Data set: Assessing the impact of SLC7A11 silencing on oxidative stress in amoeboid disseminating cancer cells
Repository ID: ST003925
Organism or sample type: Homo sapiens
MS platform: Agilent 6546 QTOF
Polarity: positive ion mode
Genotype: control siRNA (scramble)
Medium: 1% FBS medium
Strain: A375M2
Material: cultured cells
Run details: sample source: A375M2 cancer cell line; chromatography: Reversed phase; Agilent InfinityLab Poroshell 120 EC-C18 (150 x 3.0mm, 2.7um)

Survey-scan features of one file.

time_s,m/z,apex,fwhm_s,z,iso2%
923,773.269,5.8e3,5,-,-
923,353.314,5.5e3,6,-,-
923,466.238,5.3e3,5,-,-
924,200.236,1.2e4,6,-,-
925,441.207,2.6e4,5,1,-
926,244.262,1.5e4,6,1,-
926,414.330,1.3e4,6,-,-
926,254.246,6.0e3,5,-,-
927,440.858,6.3e3,99,-,-
928,227.124,2.0e4,6,-,-
928,261.234,8.7e3,5,-,-
928,327.129,7.9e3,6,-,-
929,471.217,1.2e4,23,-,-
929,353.155,8.1e3,5,-,-
929,293.146,5.9e3,6,-,-
930,211.143,9.5e3,6,-,-
931,301.073,2.4e4,6,1,-
931,279.091,1.1e4,6,-,-
931,263.235,7.2e3,20,-,-
932,320.202,1.4e4,7,1,-
932,443.230,7.3e3,6,-,-
933,426.161,1.2e4,6,1,-
933,616.173,7.4e3,9,1,-
933,242.283,6.5e3,5,-,-
934,585.401,1.9e4,9,1,16
934,435.152,1.7e4,9,-,-
936,332.329,8.8e3,9,1,-
936,632.786,5.2e3,42,-,-
937,441.206,7.4e3,7,-,-
937,326.867,6.7e3,224,-,-
937,462.840,5.2e3,110,-,-
939,475.390,5.2e3,5,-,-
942,431.258,7.0e3,13,1,-
943,367.134,1.3e4,7,-,-
943,244.262,8.9e3,4,-,-
943,214.926,7.6e3,8,-,-
943,367.150,5.2e3,35,-,-
944,450.809,5.9e3,12,-,-
945,249.156,6.4e3,105,-,-
947,628.343,6.0e3,4,-,-
948,381.186,1.8e4,7,1,-
949,295.090,7.0e3,8,-,-
950,228.267,1.5e4,5,1,-
950,387.320,1.2e4,5,1,-
950,475.322,7.7e3,222,-,-
951,387.139,8.8e3,6,1,-
952,228.242,1.3e4,6,-,-
953,280.262,9.0e3,4,-,-
954,315.299,1.1e4,5,-,-
956,611.243,1.1e4,7,1,-
956,391.208,5.3e3,10,-,-
957,773.271,8.0e3,5,1,-
957,419.084,5.5e3,63,-,-
958,225.195,6.5e3,6,-,-
959,467.156,1.9e4,6,1,-
959,270.278,5.6e3,5,-,-
961,102.091,1.6e4,7,-,-
961,563.374,1.5e4,15,1,-
961,214.926,7.9e3,13,-,-
961,244.226,7.6e3,5,-,-
961,453.207,5.2e3,22,-,-
962,272.257,1.7e4,7,1,-
962,389.182,9.2e3,5,-,-
962,354.336,6.8e3,43,-,-
962,475.325,5.6e3,7,-,-
963,329.315,1.1e4,5,1,-
964,402.319,1.7e4,5,1,-
964,304.885,8.6e3,224,-,-
964,296.181,8.2e3,8,-,-
964,363.297,7.1e3,5,-,-
965,469.181,1.1e4,6,1,-
966,273.108,2.7e4,7,1,-
966,337.319,1.4e4,10,-,-
967,456.825,6.4e3,42,-,-
967,339.287,5.7e3,19,-,-
968,664.198,7.8e3,8,1,-
968,525.298,5.6e3,19,-,-
968,338.322,5.5e3,10,-,-
969,277.251,2.7e4,20,1,-
969,546.277,1.0e4,18,1,-
969,551.208,5.6e3,6,-,-
970,410.372,1.1e4,6,1,-
971,524.295,1.2e4,20,-,-
972,341.387,1.4e4,25,1,-
972,309.083,1.2e4,5,-,-
973,342.371,9.4e3,5,-,-
973,389.281,6.1e3,6,-,-
974,413.335,5.4e3,4,-,-
975,326.377,2.4e4,10,1,-
975,538.250,1.7e4,7,1,-
975,270.277,1.3e4,6,1,-
976,782.562,6.1e3,42,1,-
977,455.223,2.7e4,9,1,8
978,434.333,1.3e4,6,1,-
978,628.198,8.6e3,6,1,-
978,380.325,6.4e3,5,-,-
978,502.140,5.5e3,5,-,-
979,271.187,2.6e4,7,1,-
979,486.164,1.6e4,6,1,-
979,317.151,6.6e3,6,-,-
